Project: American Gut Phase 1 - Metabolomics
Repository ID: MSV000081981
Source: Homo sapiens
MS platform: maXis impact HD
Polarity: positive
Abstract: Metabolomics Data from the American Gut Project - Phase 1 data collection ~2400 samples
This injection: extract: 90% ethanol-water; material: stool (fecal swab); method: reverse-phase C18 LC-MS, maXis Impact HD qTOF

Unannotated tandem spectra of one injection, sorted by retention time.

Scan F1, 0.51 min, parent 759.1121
up to 10%	122.069	138.054	139.092	212.915	329.958	413.978	475.994	540.004	558.004	623.038	624.031
over 10%	121.064	138.092	622.029

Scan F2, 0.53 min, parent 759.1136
up to 10%	139.093	287.946	351.961	477.995	540.003	558.017	624.035
over 10%	121.064	138.091	622.029	623.033

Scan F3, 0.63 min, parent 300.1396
up to 10%	125.005	127.039	133.097	162.083	162.904	177.047	181.048	205.988	224.946	246.877	264.127	275.146	276.088
over 10%	112.998	121.062	134.100	188.991	282.134	283.141	300.143

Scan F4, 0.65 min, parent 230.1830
over 10%	100.078	101.079	114.093	153.088	170.117	170.959	186.109	192.946	193.038	227.105

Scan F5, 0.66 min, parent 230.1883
up to 10%	84.957	103.075	110.083	128.074	137.073	169.936	182.971	184.003	213.160	214.154	219.010	219.024
over 10%	100.074	230.185

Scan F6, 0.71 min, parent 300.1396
up to 10%	81.072	97.102	122.070	139.112	141.131	144.063	146.062	147.120	150.088	179.193	264.127	265.116	283.177	284.135
over 10%	121.064	162.077	282.131	283.135

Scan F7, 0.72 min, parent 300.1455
up to 10%	93.071	95.087	103.056	112.083	131.083	133.060	136.075	138.089	141.124	144.063	155.974	164.131	169.988	170.066	172.090	173.857	197.907	198.984	210.114	211.091	212.855	285.969
over 10%	121.066	122.065	282.135	283.136	300.142

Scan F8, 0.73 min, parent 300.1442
up to 10%	122.067	127.041	136.122	138.089	141.130	150.095	162.074	166.091	167.017	216.136	238.117	243.156	247.960	258.985	265.133	282.081	284.139	285.087	298.182	298.306
over 10%	121.063	282.136	283.139	300.142

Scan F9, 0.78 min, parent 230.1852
up to 10%	86.098	103.076	129.064	131.120	133.981	136.991	159.976	176.988	201.008	202.081	203.034	206.986	209.028	211.160
over 10%	100.075	230.185

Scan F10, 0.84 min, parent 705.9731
up to 10%	88.111	89.106	155.033	167.019	171.061	212.924	247.930	270.836	289.222	308.949	331.958	352.894	378.102	381.759	439.823	442.043	529.906	555.944	611.975	621.953	623.026	637.987	671.182
over 10%	486.857	602.036	622.033	644.009	644.047	645.012	705.980

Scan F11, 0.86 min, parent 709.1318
up to 10%	89.108	90.089	155.029	233.069	267.948	294.950	308.991	329.955	333.945	352.094	397.028	411.978	413.975	421.200	444.950	457.001	458.985	476.996	515.884	522.978	580.812	603.051	644.015	677.985	685.971	706.100	706.435
over 10%	88.112	245.940	455.994	582.014	602.018	603.018	622.032	623.025	705.983

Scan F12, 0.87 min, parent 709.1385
up to 10%	86.089	171.079	212.906	249.925	251.917	308.932	339.673	411.973	413.941	454.987	461.871	472.958	479.418	494.004	517.999	531.468	532.798	536.978	540.005	582.010	601.960	609.946	621.946	624.037	630.049	646.005	656.550
over 10%	88.111	311.954	331.959	351.957	602.020	622.029	623.023	705.983	706.985

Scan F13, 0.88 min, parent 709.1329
up to 10%	86.094	89.112	90.090	185.951	227.937	233.007	241.932	247.051	255.771	268.989	271.020	290.007	309.958	311.944	337.098	393.912	397.011	413.974	419.032	438.977	517.684	540.009	555.657	564.729	570.369	582.018	602.022	607.320	622.988	679.988	705.870
over 10%	88.110	621.975	622.029	623.029	705.971

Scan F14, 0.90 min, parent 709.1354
up to 10%	84.957	86.095	89.111	91.094	162.959	185.945	204.979	207.057	245.931	252.952	265.942	310.921	312.924	331.952	393.971	415.971	455.169	455.986	474.921	476.922	479.072	531.991	558.043	582.014	604.053	620.001	623.032	623.061	623.344	646.015	706.975
over 10%	88.112	539.992	602.023	622.030	705.993

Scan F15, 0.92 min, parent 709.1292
up to 10%	212.919	289.948	328.915	331.962	393.966	414.982	453.999	477.999	496.978	540.030	552.841	602.041	621.864	621.952	624.020	706.994
over 10%	88.112	622.032	623.038	705.977

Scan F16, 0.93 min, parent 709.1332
up to 10%	89.105	190.977	243.936	245.939	246.986	269.992	274.918	285.949	311.948	312.975	349.961	351.957	352.956	393.967	413.972	415.978	477.989	557.996	558.024	569.280	601.967	602.025	603.026	621.897	685.973	705.976	706.983
over 10%	88.111	540.007	622.030	623.036

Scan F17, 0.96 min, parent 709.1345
up to 10%	245.937	246.923	332.989	413.981	475.975	478.004	540.011	558.018	602.016	621.958	624.050	705.970	706.971
over 10%	88.114	622.029	623.033

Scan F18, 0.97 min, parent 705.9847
up to 10%	166.106	207.954	246.923	248.978	250.957	267.942	289.942	290.902	351.956	393.965	457.001	476.001	540.007	541.027	558.012	602.022	603.033	621.953	623.027	623.068	645.012	646.027
over 10%	88.112	622.026	644.013	705.976

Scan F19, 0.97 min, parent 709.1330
up to 10%	246.923	247.936	349.962	393.971	415.980	540.000	558.012	560.033	602.024	622.156	685.957	705.972
over 10%	88.112	622.027	623.031

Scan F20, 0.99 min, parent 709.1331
up to 10%	455.985	475.980	477.992	540.006	558.015	624.035	705.986	706.950
over 10%	88.112	622.027	623.039

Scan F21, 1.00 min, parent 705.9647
up to 10%	183.192	245.936	246.925	290.991	329.960	393.974	413.981	476.001	477.996	479.772	540.011	541.013	558.026	602.010	614.063	623.035	645.003	705.975
over 10%	88.112	622.028	644.010

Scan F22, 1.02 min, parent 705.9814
up to 10%	86.094	88.111	204.969	205.979	212.913	244.920	247.936	285.948	291.948	311.937	331.953	332.248	332.944	333.954	336.951	353.967	391.973	413.972	455.987	460.993	477.986	510.963	520.640	521.295	540.005	541.024	558.016	582.005	586.579	620.999	626.277	686.977
over 10%	622.029	623.029	644.009	705.981

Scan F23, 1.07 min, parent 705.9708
up to 10%	83.021	89.107	204.984	247.932	248.915	267.947	289.942	298.326	353.955	376.849	391.966	393.979	399.970	415.956	439.995	455.993	458.013	475.993	478.362	497.988	519.995	540.006	571.970	603.025	604.068	623.030	643.953	645.029	648.680	649.792	675.050
over 10%	88.111	351.961	602.021	622.025	644.012

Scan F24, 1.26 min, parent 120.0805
over 10%	91.054	92.067	111.069	120.083

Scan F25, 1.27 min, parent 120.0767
up to 10%	96.070	105.039
over 10%	103.055	120.079

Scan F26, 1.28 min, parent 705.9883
up to 10%	189.068	208.956	266.879	278.893	288.029	342.801	371.971	407.402	407.434	432.021	432.977	481.698	513.970	521.995	524.890	533.423	566.938	583.012	603.022	610.700	616.153	641.005	643.594	643.926	653.434	655.971	657.988	659.899	663.964	671.927
over 10%	602.020	622.022	644.014	645.012	705.979

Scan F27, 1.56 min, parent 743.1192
up to 10%	123.095	145.054	201.949	204.017	232.988	270.994	313.967	349.979	356.037	395.968	411.843	422.760	422.810	446.006	468.751	502.822	600.893	645.002	656.661	656.796	657.978	678.993	732.480
over 10%	122.097	159.001	374.984	528.871	603.912	614.209	622.023	623.034	644.015

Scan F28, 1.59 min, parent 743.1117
up to 10%	105.068	123.103	182.969	224.915	226.936	245.947	278.072	336.925	351.963	374.975	411.821	416.943	477.974	528.862	539.951	551.734	554.101	574.901	586.224	622.971	626.555	628.898	644.005	654.218	666.774	678.930	684.978	705.648	707.864	707.971	739.949	740.310
over 10%	122.096	393.972	622.025	623.046

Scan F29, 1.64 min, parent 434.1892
up to 10%	100.050	139.128	145.039	162.120	192.957	223.010	243.122	247.141	323.095	324.837	339.054	341.201	342.183	353.835	387.236	397.235	413.199	417.169
over 10%	169.099	257.152	415.855	434.185

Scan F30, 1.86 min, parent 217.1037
up to 10%	131.975	172.133	176.104	195.942
over 10%	147.990	187.045	200.177	217.105

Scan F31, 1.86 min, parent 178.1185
over 10%	84.958	91.056	119.049	130.959	153.954	154.940	155.974	157.032

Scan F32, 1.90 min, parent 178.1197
up to 10%	98.973	117.018	132.996	158.960	168.917
over 10%	91.053	119.047	149.011	178.123

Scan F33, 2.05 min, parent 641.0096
over 10%	130.954	186.966	252.046	264.977	287.950	288.926	325.776	328.116	331.947	347.196	391.064	396.023	417.128	437.246	482.760	503.027	527.080	534.501	541.989	551.647	559.069	574.988	576.228	586.522	601.566	601.969	602.042	616.819	619.942	623.242	628.158	637.224	641.010

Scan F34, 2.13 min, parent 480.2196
up to 10%	110.093	142.047	149.083	164.081	167.035	199.173	205.085	229.127	273.104	275.104	291.134	292.138	319.133	328.154	355.175	362.170	424.775	427.141	427.198	448.191
over 10%	164.107	196.137	212.127	230.136	248.151	283.098	396.178	397.183	408.174	426.184	444.201	445.194	462.207	463.213	478.149	480.217

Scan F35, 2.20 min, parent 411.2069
up to 10%	79.872	123.095	124.072	125.009	147.046	152.115	170.060	177.042	182.074	202.114	221.079	256.144	263.124	269.937	285.127	285.148	289.174	293.031	306.074	321.242	323.062	355.143	359.244	368.210	373.153	386.965	404.814
over 10%	85.103	145.042	152.051	153.036	210.105	239.082	284.141	325.138	411.212

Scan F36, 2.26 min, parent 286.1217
up to 10%	101.069	114.064	116.051	123.102	133.079	134.016	136.037	144.062	158.029	161.113	181.044	189.893	194.949	205.193	217.083	224.936	231.091	233.090	242.059	243.070	244.949	263.075	266.140	267.120	268.994	271.128	277.136	277.989
over 10%	98.104	115.049	125.005	127.019	159.021	241.032	241.064	286.122

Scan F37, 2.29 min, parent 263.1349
up to 10%	84.079	87.030	95.087	110.069	117.073	121.107	125.052	127.032	135.114	139.057	140.109	144.062	152.094	153.104	161.074	175.071	179.103	190.137	193.065	206.094	207.943	211.090	216.122	228.254	230.135	234.126	235.135	244.096	246.963	247.131	251.152	258.919	261.307
over 10%	116.071	261.131	263.133

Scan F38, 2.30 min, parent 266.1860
over 10%	84.081	85.100	90.108	94.872	95.063	97.029	99.044	103.043	110.069	121.068	124.086	125.047	126.089	127.040	128.107	139.083	140.073	161.090	164.112	179.105	190.112	194.113	207.094	212.134	216.078	219.148	230.144	231.148	237.162	247.126	247.956	248.171	250.143	253.132	256.139	263.017

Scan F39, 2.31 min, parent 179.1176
up to 10%	83.078	91.052	110.064	110.098	127.089	150.015	152.061
over 10%	119.051	179.119

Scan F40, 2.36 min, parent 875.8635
up to 10%	169.070	249.148	258.947	354.997	355.130	395.921	399.395	418.933	431.010	438.925	447.928	470.889	502.833	524.877	559.873	602.834	618.831	620.897	621.982	653.815	654.768	655.350	675.927	712.939	716.271	717.001	743.859	774.327	794.845
over 10%	166.864	528.880	652.801	725.862	731.876	747.868	875.869
